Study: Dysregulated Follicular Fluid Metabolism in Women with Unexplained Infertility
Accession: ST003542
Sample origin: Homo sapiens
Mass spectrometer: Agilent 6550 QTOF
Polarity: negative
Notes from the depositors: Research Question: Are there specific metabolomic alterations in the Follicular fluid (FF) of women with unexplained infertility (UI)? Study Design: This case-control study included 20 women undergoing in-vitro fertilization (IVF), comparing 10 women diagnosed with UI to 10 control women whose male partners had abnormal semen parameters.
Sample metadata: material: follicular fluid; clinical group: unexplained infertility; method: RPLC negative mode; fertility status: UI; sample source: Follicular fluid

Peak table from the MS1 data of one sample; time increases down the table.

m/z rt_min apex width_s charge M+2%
543.0216 4.90 1.4e3 23 - -
308.9923 4.90 1.1e3 9 - -
135.8921 4.90 1.1e3 116 - -
236.0994 4.90 9.6e2 48 - -
396.9928 4.90 9.5e2 13 - -
310.9926 4.90 8.5e2 12 - -
339.1573 4.90 7.6e2 8 - -
256.9989 4.90 7.0e2 19 - -
131.8863 4.90 6.5e2 30 - -
367.1684 4.90 6.1e2 20 - -
200.9174 4.90 5.8e2 16 - -
120.0090 4.90 4.8e2 10 - -
471.0489 4.92 2.3e3 14 1 -
527.9230 4.92 1.4e3 9 - -
220.1420 4.92 9.5e2 42 - -
545.0201 4.92 8.3e2 14 - -
489.9526 4.92 8.0e2 9 - -
317.1324 4.92 7.9e2 30 - -
286.1268 4.92 6.3e2 17 - -
273.0109 4.92 5.9e2 29 - -
295.1480 4.97 2.2e3 36 - -
201.0869 4.97 7.2e2 19 - -
159.8746 4.97 6.9e2 19 - -
154.9547 4.97 6.2e2 15 - -
227.1250 4.97 6.2e2 17 - -
186.9941 5.01 1.1e3 41 - -
214.9941 5.01 1.1e3 18 - -
437.0002 5.01 9.1e2 15 - -
188.9940 5.01 8.9e2 30 - -
424.9927 5.01 7.8e2 30 - -
513.9681 5.04 3.1e3 21 1 66
300.9926 5.04 1.4e3 33 - -
525.9262 5.04 1.4e3 21 - -
214.9894 5.04 1.2e3 15 - -
466.0400 5.04 8.6e2 15 - -
196.9801 5.04 8.4e2 48 - -
667.8312 5.04 6.5e2 24 - -
343.1536 5.04 6.0e2 23 - -
294.1693 5.04 5.2e2 25 - -
819.1015 5.10 4.4e3 15 1 20
113.0113 5.10 4.2e3 18 - -
861.0653 5.10 2.7e3 15 1 51
855.0454 5.10 2.4e3 18 1 65
523.9276 5.10 1.9e3 15 - -
551.9160 5.10 1.6e3 27 - -
248.9903 5.10 1.5e3 70 - -
357.8597 5.10 1.4e3 18 - -
403.1459 5.10 1.3e3 47 - -
328.9972 5.10 1.1e3 21 - -
289.0055 5.10 1.1e3 26 - -
182.9845 5.10 1.1e3 21 - -
374.9973 5.10 1.1e3 22 - -
517.9764 5.10 1.1e3 16 - -
176.9936 5.10 1.0e3 20 - -
607.8768 5.10 1.0e3 23 - -
445.0136 5.10 9.7e2 18 - -
152.9933 5.10 8.6e2 21 - -
239.1234 5.10 8.3e2 45 - -
304.0478 5.10 8.2e2 21 - -
913.0074 5.10 8.2e2 12 - -
797.1216 5.10 6.7e2 10 - -
491.9606 5.15 6.1e3 26 1 76
839.0550 5.15 5.8e3 17 1 51
385.0592 5.15 5.7e3 24 1 -
178.9878 5.15 4.6e3 23 - -
501.9877 5.15 4.2e3 23 - -
115.0268 5.15 4.1e3 17 - -
147.0160 5.15 4.0e3 23 - -
355.8629 5.15 2.5e3 16 - -
845.0718 5.15 2.4e3 13 1 53
897.0127 5.15 2.3e3 16 1 77
418.0370 5.15 1.7e3 27 - -
444.0144 5.15 1.6e3 21 - -
336.9876 5.15 1.6e3 25 - -
503.9867 5.15 1.5e3 33 - -
181.9918 5.15 1.4e3 17 - -
366.0610 5.15 1.4e3 15 - -
323.9129 5.15 1.2e3 21 - -
368.9936 5.15 1.2e3 16 - -
325.9112 5.15 1.1e3 15 - -
222.9927 5.15 1.0e3 27 - -
508.9358 5.15 9.5e2 15 - -
555.9319 5.15 9.5e2 18 - -
127.8666 5.15 7.7e2 102 - -
509.0124 5.15 6.1e2 17 - -
209.1500 5.18 5.3e3 20 1 -
161.9861 5.18 5.1e3 20 - -
475.9826 5.18 3.1e3 35 1 85
253.1390 5.18 3.0e3 24 - -
509.9350 5.18 2.9e3 16 1 41
450.0471 5.18 2.8e3 26 1 -
341.8880 5.18 2.1e3 29 - -
549.9187 5.18 1.8e3 32 - -
559.9470 5.18 1.6e3 24 - -
290.9817 5.18 1.4e3 18 - -
823.0771 5.18 1.1e3 15 1 74
561.9451 5.18 1.1e3 21 - -
402.9969 5.18 1.1e3 31 - -
130.0132 5.18 1.0e3 17 - -
395.1581 5.18 1.0e3 22 - -
479.9803 5.18 1.0e3 33 - -
270.9789 5.18 9.9e2 53 - -
349.9192 5.18 9.5e2 18 - -
461.0024 5.18 9.4e2 23 - -
215.0052 5.18 9.3e2 32 - -
471.9900 5.18 8.8e2 19 - -
788.2006 5.18 8.2e2 16 - -
420.0317 5.18 7.7e2 14 - -
611.8701 5.18 7.3e2 33 - -
281.0587 5.18 6.5e2 58 - -
174.9944 5.18 6.5e2 21 - -
343.8848 5.18 4.7e2 15 - -
339.8912 5.21 3.0e3 24 - -
338.9932 5.21 1.4e3 21 - -
320.9861 5.21 1.3e3 23 - -
609.8732 5.21 1.3e3 24 - -
388.9885 5.21 1.3e3 15 - -
406.9977 5.21 1.2e3 22 - -
366.9953 5.21 1.1e3 88 - -
224.9913 5.21 1.1e3 34 - -
244.9798 5.21 1.1e3 41 - -
212.9925 5.21 9.9e2 80 - -
250.9906 5.21 9.7e2 80 - -
288.9862 5.21 9.7e2 26 - -
512.0191 5.21 7.8e2 27 - -
314.9845 5.26 1.5e3 66 - -
316.9787 5.26 1.5e3 26 - -
316.9979 5.26 1.4e3 15 - -
478.9863 5.26 1.4e3 24 - -
326.9872 5.26 1.4e3 38 - -
495.9563 5.26 1.3e3 24 - -
437.0081 5.26 1.2e3 28 - -
226.9905 5.26 1.0e3 26 - -
483.0035 5.26 9.8e2 46 - -
257.0004 5.26 8.9e2 11 - -
557.9341 5.26 7.2e2 17 - -
234.9913 5.26 7.1e2 38 - -
337.1375 5.26 5.8e2 14 - -
396.9915 5.28 1.5e3 21 - -
364.9930 5.28 1.4e3 35 - -
388.9957 5.28 1.2e3 24 - -
434.9951 5.28 1.0e3 21 - -
473.9585 5.28 7.9e2 15 - -
442.1096 5.28 7.1e2 24 - -
508.0060 5.28 5.3e2 10 - -
419.1984 5.29 1.9e3 27 - -
282.9822 5.29 1.5e3 28 - -
294.9855 5.29 1.2e3 7 - -
270.9762 5.29 9.1e2 11 - -
289.1382 5.29 8.5e2 36 - -
553.9150 5.29 8.1e2 42 - -
156.9525 5.29 5.9e2 8 - -
291.1178 5.31 3.3e3 24 - -
300.9862 5.31 1.3e3 20 - -
412.9966 5.31 1.2e3 44 - -
413.1802 5.31 9.0e2 21 - -
412.1737 5.31 8.6e2 9 - -
504.9906 5.31 7.4e2 32 - -
268.7947 5.31 5.9e2 34 - -
372.9947 5.34 1.6e3 21 - -
437.0102 5.34 1.4e3 13 - -
258.9921 5.34 1.1e3 34 - -
462.9931 5.34 1.1e3 17 - -
349.0731 5.34 6.1e2 11 - -
242.1710 5.36 5.4e3 28 1 -
215.1031 5.36 2.4e3 18 - -
376.9894 5.36 1.5e3 33 - -
321.1297 5.36 1.3e3 43 - -
360.9931 5.36 1.3e3 29 - -
132.8650 5.36 1.1e3 64 - -
295.1500 5.36 1.0e3 12 - -
480.9978 5.36 9.8e2 46 - -
489.0030 5.36 9.2e2 34 - -
487.0036 5.36 8.6e2 30 - -
208.9818 5.36 8.0e2 11 - -
367.1719 5.36 5.6e2 18 - -
446.0220 5.40 2.3e3 102 - -
240.9856 5.40 1.5e3 53 - -
472.0023 5.40 9.7e2 13 - -
206.9838 5.40 8.4e2 42 - -
201.0878 5.40 7.9e2 17 - -
375.1436 5.40 7.9e2 13 - -
359.1104 5.40 5.5e2 17 - -
453.2063 5.40 5.3e2 22 - -
351.0229 5.45 3.8e3 10 - -
432.0044 5.45 2.1e3 37 - -
336.9883 5.45 1.7e3 15 - -
377.0464 5.45 1.5e3 32 - -
308.9882 5.45 1.5e3 56 - -
236.9900 5.45 1.4e3 40 - -
406.9917 5.45 1.3e3 50 - -
354.9900 5.45 1.2e3 18 - -
118.0264 5.45 1.0e3 84 - -
261.0084 5.45 9.6e2 28 - -
303.0417 5.45 8.3e2 32 - -
207.0987 5.45 8.1e2 33 - -
361.1592 5.45 8.0e2 13 - -
117.9249 5.45 7.3e2 24 - -
451.9598 5.45 6.5e2 21 - -
222.8451 5.49 2.3e3 232 - -
354.0398 5.49 2.1e3 21 1 -
434.0020 5.49 1.8e3 43 - -
279.1224 5.49 1.2e3 48 - -
264.8479 5.49 1.1e3 77 - -
381.1831 5.49 9.9e2 16 - -
253.8222 5.49 9.9e2 39 - -
439.1990 5.49 6.2e2 12 - -
505.2280 5.51 2.9e3 23 - -
305.0556 5.51 1.5e3 18 - -
213.1451 5.51 1.4e3 40 - -
443.1048 5.51 1.3e3 26 - -
316.9980 5.51 1.2e3 9 - -
469.0041 5.51 1.1e3 40 - -
281.0567 5.51 9.3e2 48 - -
389.1825 5.51 7.6e2 16 - -
563.1903 5.51 6.3e2 19 - -
124.8873 5.51 5.8e2 18 - -
385.1585 5.55 6.1e3 60 1 27
207.8318 5.55 2.5e3 219 - -
157.8590 5.55 2.3e3 230 - -
433.0032 5.55 1.8e3 28 - -
285.1201 5.55 1.7e3 45 - -
495.9361 5.55 1.6e3 23 - -
238.9917 5.55 1.1e3 36 - -
367.1175 5.55 1.1e3 16 - -
217.8462 5.55 1.0e3 50 - -
334.0947 5.55 1.0e3 17 - -
176.9934 5.55 8.7e2 20 - -
335.1442 5.55 7.8e2 39 - -
307.1487 5.55 7.7e2 26 - -
379.0690 5.55 7.2e2 28 - -
441.1058 5.57 2.4e3 45 - -
349.0134 5.57 2.2e3 18 - -
122.8907 5.57 1.8e3 236 - -
213.9969 5.57 1.4e3 16 - -
304.0476 5.57 1.4e3 25 - -
471.0005 5.57 1.1e3 12 - -
301.8203 5.57 1.1e3 123 - -
490.9867 5.57 8.3e2 30 - -
351.1765 5.57 7.8e2 21 - -
193.9905 5.57 6.9e2 12 - -
402.0411 5.62 2.5e3 21 1 48
407.1571 5.62 1.9e3 46 - -
280.9899 5.62 1.8e3 16 - -
290.9867 5.62 1.4e3 21 - -
447.0072 5.62 1.3e3 67 - -
450.9950 5.62 1.3e3 52 - -
214.9924 5.62 1.2e3 30 - -
168.9453 5.62 1.1e3 157 - -
497.9358 5.62 1.0e3 21 - -
271.8293 5.62 9.2e2 88 - -
391.1755 5.62 9.1e2 21 - -
256.8176 5.62 8.4e2 41 - -
357.1675 5.62 7.8e2 27 - -
263.8470 5.66 4.2e3 162 - -
377.2103 5.66 2.1e3 13 - -
493.9440 5.66 2.0e3 17 - -
384.2436 5.66 1.7e3 12 - -
482.9991 5.66 1.4e3 35 - -
619.3243 5.66 1.3e3 17 - -
443.1115 5.66 1.1e3 17 - -
132.9872 5.66 9.9e2 91 - -
267.8424 5.66 9.0e2 108 - -
323.1804 5.66 6.4e2 23 - -
353.0831 5.66 5.9e2 17 - -
177.8406 5.69 2.9e3 230 - -
418.9983 5.69 1.4e3 27 - -
583.3514 5.69 1.2e3 14 - -
299.8233 5.69 1.1e3 83 - -
424.1419 5.69 1.1e3 29 - -
427.1928 5.69 9.9e2 22 - -
186.9981 5.69 9.3e2 11 - -
517.0063 5.69 6.7e2 9 - -
409.2158 5.69 6.0e2 18 - -
421.1356 5.71 5.6e3 32 1 39
220.8482 5.71 2.6e3 171 - -
414.9967 5.71 1.5e3 25 - -
345.1393 5.71 1.5e3 29 - -
294.9847 5.71 1.5e3 21 - -
288.9861 5.71 1.1e3 15 - -
143.8835 5.71 9.6e2 55 - -
486.9997 5.71 9.5e2 28 - -
152.9940 5.71 9.2e2 15 - -
485.0006 5.71 8.1e2 15 - -
423.0579 5.71 7.7e2 11 - -
262.7794 5.71 7.7e2 39 - -
497.0078 5.71 7.7e2 15 - -
494.9798 5.71 7.1e2 14 - -
533.0048 5.71 6.6e2 15 - -
251.0903 5.71 5.8e2 21 - -
148.8597 5.74 3.7e3 166 - -
345.1429 5.74 1.9e3 20 - -
354.9938 5.74 1.7e3 18 - -
270.9845 5.74 1.2e3 15 - -
408.0768 5.76 4.6e3 17 1 -
462.1691 5.76 3.9e3 24 1 -
184.8734 5.76 3.8e3 263 - -
347.1446 5.76 1.2e3 35 - -
401.1691 5.76 1.1e3 30 - -
181.8344 5.76 1.0e3 115 - -
323.1015 5.76 9.1e2 27 - -
479.2105 5.76 8.8e2 16 - -
207.0020 5.76 7.8e2 54 - -
481.0033 5.81 1.2e3 29 - -
238.9896 5.81 1.0e3 33 - -
373.1245 5.81 1.0e3 30 - -
331.1462 5.81 9.0e2 14 - -
421.1804 5.81 8.3e2 23 - -
509.0020 5.81 7.8e2 51 - -
417.1509 5.81 7.3e2 32 - -
253.8210 5.81 6.7e2 26 - -
473.9605 5.81 5.8e2 11 - -
352.0793 5.84 2.0e3 38 - -
193.1556 5.84 1.1e3 14 - -
490.9575 5.84 9.7e2 25 - -
433.1372 5.84 8.7e2 26 - -
183.8757 5.84 8.7e2 56 - -
140.9145 5.84 8.7e2 57 - -
352.1247 5.84 7.8e2 21 - -
225.8409 5.90 2.7e3 173 - -
449.0024 5.90 1.4e3 60 - -
262.9903 5.90 1.2e3 81 - -
349.1621 5.90 8.9e2 14 - -
513.0077 5.90 8.1e2 38 - -
179.8376 5.93 2.7e3 233 - -
431.1428 5.93 1.8e3 14 - -
339.1741 5.93 1.2e3 40 - -
419.0258 5.93 1.2e3 11 - -
329.1451 5.93 9.5e2 26 - -
249.1814 5.93 9.2e2 21 - -
433.0388 5.93 8.7e2 17 - -
348.2193 5.93 7.8e2 23 - -
339.1224 5.93 7.5e2 12 - -
187.8679 5.95 5.9e3 193 - -
263.1272 5.95 5.1e3 43 1 -
432.9953 5.95 1.7e3 50 - -
236.9857 5.95 1.3e3 37 - -
443.1754 5.95 1.3e3 14 - -
189.8643 5.95 1.2e3 110 - -
393.1794 5.95 1.1e3 30 - -
243.1566 5.95 7.5e2 28 - -
381.1328 6.01 3.5e3 55 - -
332.9853 6.01 1.8e3 19 - -
511.2106 6.01 1.5e3 40 - -
274.9886 6.01 1.4e3 29 - -
311.1264 6.01 1.3e3 53 - -
200.9936 6.01 9.7e2 84 - -
307.1512 6.01 9.1e2 28 - -
351.1728 6.01 7.2e2 30 - -
347.2154 6.05 3.5e3 27 - -
381.1750 6.05 2.7e3 49 - -
351.1214 6.05 2.7e3 61 - -
384.1457 6.05 2.6e3 38 - -
313.1396 6.05 1.7e3 60 - -
226.9907 6.05 1.4e3 50 - -
481.0086 6.05 1.4e3 11 - -
379.1160 6.05 1.3e3 41 - -
176.8345 6.05 1.0e3 15 - -
321.1582 6.05 1.0e3 22 - -
221.1498 6.05 1.0e3 49 - -
335.1447 6.05 8.5e2 17 - -
363.1763 6.05 8.3e2 29 - -
249.1109 6.05 7.3e2 17 - -
313.1424 6.09 2.4e3 58 - -
453.1258 6.09 2.2e3 58 - -
308.9925 6.09 1.6e3 22 - -
490.9805 6.09 1.1e3 14 - -
321.1643 6.09 1.1e3 44 - -
135.0411 6.09 1.0e3 44 - -
238.9880 6.09 1.0e3 23 - -
152.9912 6.09 9.8e2 15 - -
224.8435 6.09 9.1e2 97 - -
429.1842 6.13 1.5e3 23 - -
169.1193 6.13 1.3e3 11 - -
253.1311 6.13 1.1e3 32 - -
168.8322 6.13 9.0e2 64 - -
549.1945 6.13 8.8e2 24 - -
438.0119 6.13 7.6e2 16 - -
451.1894 6.13 7.5e2 20 - -
431.2070 6.15 2.7e3 27 - -
432.9983 6.15 1.9e3 17 - -
547.1920 6.15 1.5e3 24 - -
267.1174 6.15 1.4e3 42 - -
438.9939 6.15 1.4e3 21 - -
382.1341 6.15 1.3e3 30 - -
301.1161 6.15 1.0e3 32 - -
349.1057 6.19 2.7e3 54 - -
387.0002 6.19 2.6e3 23 - -
329.2269 6.19 2.6e3 38 - -
525.2103 6.19 2.3e3 23 1 -
355.1517 6.19 2.3e3 84 - -
314.9893 6.19 1.9e3 40 - -
152.8790 6.19 1.6e3 73 - -
336.0023 6.19 1.6e3 25 - -
258.9949 6.19 1.4e3 37 - -
288.9892 6.19 1.4e3 19 - -
208.9813 6.19 1.3e3 75 - -
168.9872 6.19 1.2e3 94 - -
560.2718 6.19 1.2e3 14 - -
517.0001 6.19 9.9e2 11 - -
